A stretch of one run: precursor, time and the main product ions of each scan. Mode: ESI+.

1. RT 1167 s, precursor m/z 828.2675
{123.982, 31%};{184.121, 36%};{307.222, 73%};{556.982, 33%};{569.961, 76%};{571.173, 31%};{584.077, 27%};{584.958, 32%};{598.037, 44%};{612.034, 100%};{626.114, 76%};{640.088, 37%};{653.923, 38%};{668.134, 70%};{682.209, 51%};{696.377, 41%};{710.038, 36%};{724.307, 84%};{738.250, 37%};{767.256, 51%};{796.363, 41%};{810.313, 33%}

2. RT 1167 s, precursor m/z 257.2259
{54.938, 20%};{56.980, 100%};{69.090, 29%};{85.009, 13%};{95.086, 31%};{107.938, 35%};{109.045, 27%};{121.067, 17%};{123.156, 15%};{133.131, 20%};{136.018, 17%};{145.014, 15%};{147.087, 34%};{159.039, 24%};{161.178, 15%};{173.007, 26%};{175.108, 16%};{183.098, 16%};{187.172, 20%};{199.058, 22%};{201.183, 55%};{239.130, 28%}

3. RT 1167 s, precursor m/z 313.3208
{54.973, 33%};{56.977, 61%};{69.046, 25%};{71.010, 47%};{81.032, 33%};{91.102, 43%};{92.089, 35%};{93.095, 17%};{97.118, 26%};{111.030, 18%};{121.048, 67%};{133.167, 12%};{139.056, 100%};{149.047, 44%};{150.008, 18%};{159.182, 17%};{173.108, 16%};{185.104, 36%};{187.121, 11%};{203.166, 94%};{225.029, 13%};{226.094, 17%}

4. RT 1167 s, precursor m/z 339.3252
{54.976, 9%};{56.977, 33%};{66.952, 7%};{69.049, 20%};{71.077, 18%};{81.086, 12%};{82.990, 28%};{95.008, 22%};{109.116, 11%};{111.069, 19%};{121.093, 12%};{123.058, 8%};{125.022, 6%};{135.075, 12%};{147.100, 10%};{149.082, 8%};{175.102, 11%};{257.270, 6%};{265.171, 6%};{283.147, 100%};{304.264, 6%};{321.208, 9%}

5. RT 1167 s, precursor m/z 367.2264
{54.937, 5%};{56.960, 40%};{59.008, 11%};{68.968, 10%};{71.064, 9%};{81.009, 10%};{83.099, 15%};{85.076, 7%};{95.100, 10%};{109.103, 7%};{111.054, 11%};{123.113, 7%};{159.135, 5%};{197.069, 100%};{227.146, 8%};{237.078, 8%};{255.153, 29%};{283.096, 9%};{293.095, 11%};{311.221, 44%};{339.213, 15%};{349.236, 36%}

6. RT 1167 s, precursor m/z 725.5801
{84.102, 5%};{123.095, 14%};{183.964, 11%};{216.205, 8%};{285.063, 9%};{301.122, 8%};{325.920, 5%};{335.144, 22%};{367.167, 5%};{413.239, 100%};{413.720, 5%};{422.950, 4%};{426.422, 4%};{476.834, 5%};{477.575, 9%};{517.808, 12%};{539.943, 5%};{542.928, 8%};{618.489, 5%};{633.211, 5%};{634.891, 5%};{666.449, 5%}

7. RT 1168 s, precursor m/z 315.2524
{54.914, 36%};{56.925, 52%};{69.030, 20%};{71.002, 32%};{81.052, 43%};{90.944, 30%};{92.009, 24%};{93.081, 15%};{95.110, 12%};{97.131, 26%};{119.024, 11%};{121.090, 63%};{139.084, 94%};{149.083, 46%};{149.906, 15%};{159.064, 12%};{185.108, 29%};{187.158, 15%};{203.057, 100%};{225.088, 16%};{226.174, 35%};{227.085, 12%}

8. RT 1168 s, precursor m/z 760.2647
{71.049, 6%};{81.079, 10%};{83.046, 3%};{95.053, 6%};{95.996, 4%};{97.123, 4%};{109.045, 8%};{110.094, 3%};{111.066, 3%};{123.123, 10%};{124.106, 3%};{141.135, 21%};{142.177, 15%};{184.034, 12%};{185.098, 2%};{221.230, 3%};{239.221, 15%};{240.207, 21%};{264.184, 4%};{265.126, 4%};{282.198, 56%};{283.257, 100%}

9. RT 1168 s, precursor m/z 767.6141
{118.005, 5%};{137.990, 5%};{161.969, 4%};{184.131, 56%};{201.987, 4%};{293.281, 4%};{299.099, 4%};{302.223, 8%};{311.220, 43%};{340.229, 5%};{340.703, 5%};{341.245, 5%};{356.234, 6%};{368.279, 7%};{384.373, 36%};{385.217, 4%};{413.246, 30%};{414.238, 13%};{425.103, 6%};{456.357, 18%};{627.432, 4%};{667.606, 100%}

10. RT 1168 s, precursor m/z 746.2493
{68.982, 6%};{81.115, 15%};{83.109, 9%};{95.057, 13%};{97.055, 6%};{109.010, 8%};{128.108, 5%};{137.067, 10%};{155.120, 31%};{184.010, 14%};{239.259, 45%};{264.183, 10%};{268.227, 6%};{282.257, 100%};{286.291, 6%};{457.085, 5%};{471.396, 6%};{491.021, 5%};{498.688, 5%};{513.818, 7%};{540.995, 13%};{622.766, 8%}

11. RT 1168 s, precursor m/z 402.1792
{54.902, 6%};{57.032, 6%};{98.977, 100%};{100.028, 35%};{123.094, 6%};{136.989, 33%};{149.043, 8%};{166.957, 9%};{171.125, 13%};{185.088, 8%};{221.032, 10%};{222.034, 16%};{225.052, 20%};{226.017, 26%};{239.114, 11%};{240.078, 15%};{291.005, 7%};{291.316, 8%};{296.053, 16%};{300.062, 10%};{314.214, 9%};{347.202, 20%}

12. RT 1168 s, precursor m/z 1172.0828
{134.861, 3%};{254.991, 4%};{281.154, 4%};{379.149, 5%};{431.247, 3%};{483.721, 5%};{489.754, 4%};{490.067, 88%};{490.472, 10%};{533.656, 8%};{534.061, 45%};{568.464, 5%};{582.613, 4%};{590.101, 100%};{597.909, 5%};{633.854, 17%};{641.340, 6%};{867.637, 4%};{911.257, 4%};{953.471, 4%};{992.961, 8%};{1002.184, 4%}

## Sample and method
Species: Homo sapiens
Acquired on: Orbitrap Eclipse
Study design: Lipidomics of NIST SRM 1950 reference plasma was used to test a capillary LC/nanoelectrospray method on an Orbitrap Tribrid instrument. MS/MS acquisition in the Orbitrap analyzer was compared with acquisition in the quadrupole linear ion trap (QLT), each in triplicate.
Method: MS/MS in quadrupole linear ion trap
Material: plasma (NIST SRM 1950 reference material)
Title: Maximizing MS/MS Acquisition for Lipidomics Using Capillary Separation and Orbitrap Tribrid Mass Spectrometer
